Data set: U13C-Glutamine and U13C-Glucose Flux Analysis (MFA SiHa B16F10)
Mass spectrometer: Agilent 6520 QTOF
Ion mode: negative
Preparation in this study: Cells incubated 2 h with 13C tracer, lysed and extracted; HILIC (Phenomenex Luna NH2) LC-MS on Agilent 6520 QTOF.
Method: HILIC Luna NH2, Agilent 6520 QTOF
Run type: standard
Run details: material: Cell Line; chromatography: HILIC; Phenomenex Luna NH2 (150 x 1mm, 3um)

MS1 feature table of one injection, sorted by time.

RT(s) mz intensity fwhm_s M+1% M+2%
1186 399.532 1.0e3 32 - -
1186 559.066 9.1e2 55 - -
1186 790.070 9.0e2 13 - -
1186 356.990 7.8e2 14 - -
1187 362.048 1.8e3 52 - -
1187 504.515 1.4e3 21 - -
1187 396.541 1.2e3 11 - -
1187 596.833 9.5e2 6 - -
1187 193.051 8.2e2 11 - -
1188 412.534 1.5e3 24 53 -
1188 417.531 1.4e3 21 41 -
1188 380.918 1.1e3 8 - -
1188 391.538 9.8e2 13 - -
1188 426.541 9.4e2 12 - -
1188 361.192 7.7e2 9 - -
1189 597.969 1.6e3 20 32 -
1189 275.016 1.6e3 57 - -
1189 465.527 1.2e3 26 - -
1189 270.888 1.1e3 16 - -
1189 265.004 1.0e3 18 - -
1189 469.523 9.1e2 27 - -
1189 639.777 8.6e2 6 - -
1190 636.015 2.0e3 19 - -
1190 384.966 1.8e3 62 - -
1190 456.523 1.1e3 15 - -
1191 354.858 1.2e3 13 - -
1191 406.247 1.1e3 68 - -
1191 379.029 1.1e3 21 - -
1191 501.518 9.2e2 10 - -
1191 304.166 8.3e2 15 - -
1191 141.017 8.1e2 11 - -
1191 784.081 7.6e2 22 - -
1192 317.502 1.4e3 20 - -
1192 150.934 1.2e3 19 - -
1192 318.507 1.1e3 7 - -
1192 394.041 9.2e2 13 - -
1192 306.989 8.7e2 28 - -
1193 259.919 1.3e3 19 - -
1193 158.925 1.3e3 24 - -
1193 495.512 1.2e3 17 - -
1193 177.898 8.3e2 13 - -
1194 788.069 1.8e3 18 30 -
1194 416.265 1.4e3 8 - -
1194 560.807 1.0e3 17 - -
1194 476.306 8.7e2 7 - -
1195 788.081 1.5e3 20 - -
1195 463.278 9.8e2 10 - -
1195 479.993 9.0e2 22 - -
1196 609.028 1.6e3 32 - -
1196 317.506 1.3e3 19 - -
1196 410.529 1.2e3 24 - -
1196 415.540 9.9e2 10 - -
1196 431.835 8.0e2 19 - -
1196 595.807 7.8e2 4 - -
1197 439.878 1.8e3 24 - -
1197 786.038 1.8e3 20 - -
1197 488.505 1.7e3 24 56 -
1197 373.036 1.1e3 21 - -
1197 441.010 9.0e2 16 - -
1197 822.066 8.4e2 25 - -
1197 581.363 8.2e2 19 - -
1198 413.859 1.9e3 10 - -
1198 186.974 1.5e3 34 - -
1198 418.916 1.3e3 49 - -
1198 335.060 1.2e3 10 - -
1198 252.925 1.1e3 23 - -
1198 271.099 1.1e3 29 - -
1198 480.506 9.6e2 8 - -
1198 304.169 9.6e2 49 - -
1198 607.385 8.8e2 20 - -
1198 437.968 8.0e2 29 - -
1198 306.992 7.9e2 16 - -
1198 177.894 7.9e2 9 - -
1199 479.500 1.7e3 26 - -
1199 195.032 1.6e3 79 - -
1199 596.823 1.5e3 11 - -
1199 397.021 1.3e3 6 - -
1199 177.037 1.2e3 32 - -
1199 782.044 8.0e2 18 - -
1200 440.511 1.8e3 16 - -
1200 425.530 1.8e3 20 - -
1200 421.520 1.0e3 18 - -
1200 198.953 8.7e2 42 - -
1201 289.034 9.9e2 10 - -
1201 337.994 8.2e2 17 - -
1202 449.515 1.5e3 23 - -
1202 214.914 1.4e3 29 - -
1202 306.076 1.2e3 25 - -
1202 459.307 1.2e3 134 - -
1202 658.791 8.3e2 37 - -
1203 208.935 1.4e3 13 - -
1203 356.995 1.3e3 55 - -
1203 371.710 1.2e3 22 - -
1203 595.790 1.1e3 5 - -
1203 406.246 9.8e2 32 - -
1203 351.859 9.3e2 56 - -
1203 417.267 8.2e2 22 - -
1203 597.818 7.8e2 24 - -
1204 657.791 1.2e3 25 - -
1204 465.283 8.7e2 44 - -
